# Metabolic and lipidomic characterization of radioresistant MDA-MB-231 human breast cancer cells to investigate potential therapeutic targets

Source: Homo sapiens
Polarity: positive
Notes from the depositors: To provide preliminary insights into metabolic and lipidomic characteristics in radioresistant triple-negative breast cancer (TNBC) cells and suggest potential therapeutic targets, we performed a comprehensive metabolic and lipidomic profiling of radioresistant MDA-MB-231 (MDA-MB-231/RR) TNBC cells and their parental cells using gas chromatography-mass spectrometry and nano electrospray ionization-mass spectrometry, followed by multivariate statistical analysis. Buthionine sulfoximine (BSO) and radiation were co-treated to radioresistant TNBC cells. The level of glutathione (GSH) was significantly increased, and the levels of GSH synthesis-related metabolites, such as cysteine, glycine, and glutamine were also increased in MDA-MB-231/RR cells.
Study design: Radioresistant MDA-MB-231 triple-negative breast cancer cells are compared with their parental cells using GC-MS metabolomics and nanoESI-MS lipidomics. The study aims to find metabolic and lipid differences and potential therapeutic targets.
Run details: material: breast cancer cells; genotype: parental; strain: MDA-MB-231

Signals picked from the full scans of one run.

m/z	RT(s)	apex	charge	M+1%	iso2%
733.2	30	2.9e4	-	-	-
721.4	30	2.5e4	-	-	-
832.3	30	2.4e4	-	-	-
834.7	30	2.3e4	-	-	-
748.4	30	2.3e4	-	-	-
565.1	30	2.2e4	-	-	-
985.0	30	2.2e4	-	-	-
643.0	30	2.1e4	-	-	-
811.6	30	2.0e4	-	-	-
607.8	30	1.9e4	-	-	-
791.2	30	1.9e4	-	-	-
1169.6	30	1.8e4	-	-	-
600.8	30	1.7e4	-	-	-
632.8	30	1.7e4	-	-	-
687.1	30	2.5e4	-	-	-
591.0	30	2.3e4	-	-	-
708.4	30	1.7e4	-	-	-
676.3	30	1.7e4	-	-	-
842.8	30	1.6e4	-	-	-
1054.5	30	1.6e4	-	-	-
808.7	30	3.2e4	-	-	-
896.7	30	1.8e4	-	-	-
1033.3	30	1.7e4	-	-	-
735.1	30	1.6e4	-	-	-
815.2	31	2.7e4	-	-	-
704.3	31	2.4e4	1	56	-
812.6	31	2.3e4	-	-	-
986.3	31	2.1e4	-	-	-
623.9	31	2.0e4	-	-	-
830.9	31	1.9e4	-	-	-
1064.9	31	1.8e4	-	-	-
1014.7	31	1.7e4	-	-	-
593.2	31	3.0e4	-	-	-
816.5	31	2.9e4	-	-	-
769.4	31	2.3e4	-	-	-
763.3	31	1.8e4	-	-	-
1043.1	31	1.7e4	-	-	-
507.3	31	2.8e4	-	-	-
625.9	31	2.2e4	-	-	-
806.4	31	2.1e4	-	-	-
817.0	31	3.4e4	-	-	-
799.7	31	3.0e4	-	-	-
895.5	31	2.5e4	-	-	-
1088.8	31	2.2e4	-	-	-
622.2	31	2.0e4	-	-	-
812.0	31	1.9e4	-	-	-
617.3	31	1.8e4	-	-	-
764.2	31	1.6e4	-	-	-
815.1	31	3.3e4	-	-	-
896.2	31	3.1e4	-	-	-
718.5	31	3.0e4	1	63	-
790.5	31	2.6e4	-	-	-
774.5	31	2.3e4	-	-	-
622.7	31	2.0e4	-	-	-
776.9	31	2.0e4	-	-	-
1043.8	31	1.9e4	-	-	-
642.1	31	1.8e4	-	-	-
1039.6	31	1.7e4	-	-	-
703.1	31	1.7e4	-	-	-
1009.5	31	3.4e4	-	-	-
805.1	31	3.0e4	-	-	-
606.3	31	2.2e4	-	-	-
831.2	31	2.1e4	-	-	-
795.5	31	2.0e4	-	-	-
784.0	31	1.9e4	-	-	-
1044.4	31	1.8e4	-	-	-
705.5	31	1.8e4	-	-	-
959.7	31	1.7e4	-	-	-
805.1	31	3.3e4	-	-	-
593.4	31	2.8e4	-	-	-
643.1	31	1.8e4	-	-	-
773.5	31	1.7e4	-	-	-
746.7	31	3.0e4	1	61	-
759.3	31	2.9e4	-	-	-
1013.9	31	2.7e4	-	-	-
585.2	31	2.3e4	-	-	-
825.0	31	2.2e4	1	60	-
733.2	31	2.2e4	-	-	-
775.7	31	1.9e4	-	-	-
685.1	31	1.7e4	-	-	-
814.8	32	3.0e4	-	-	-
762.7	32	2.6e4	-	-	-
531.9	32	2.2e4	-	-	-
1008.4	32	2.0e4	-	-	-
677.0	32	2.0e4	-	-	-
719.9	32	1.9e4	-	-	-
986.2	32	1.8e4	-	-	-
744.5	32	1.8e4	-	-	-
813.0	32	1.7e4	-	-	-
783.9	32	1.8e4	-	-	-
772.5	32	1.8e4	-	-	-
707.5	32	1.8e4	-	-	-
1014.4	32	3.0e4	-	-	-
824.9	32	2.5e4	-	-	-
822.1	32	2.4e4	-	-	-
776.5	32	2.3e4	-	-	-
822.6	32	2.3e4	-	-	-
1043.3	32	2.1e4	-	-	-
1016.7	32	2.0e4	-	-	-
945.2	32	1.9e4	-	-	-
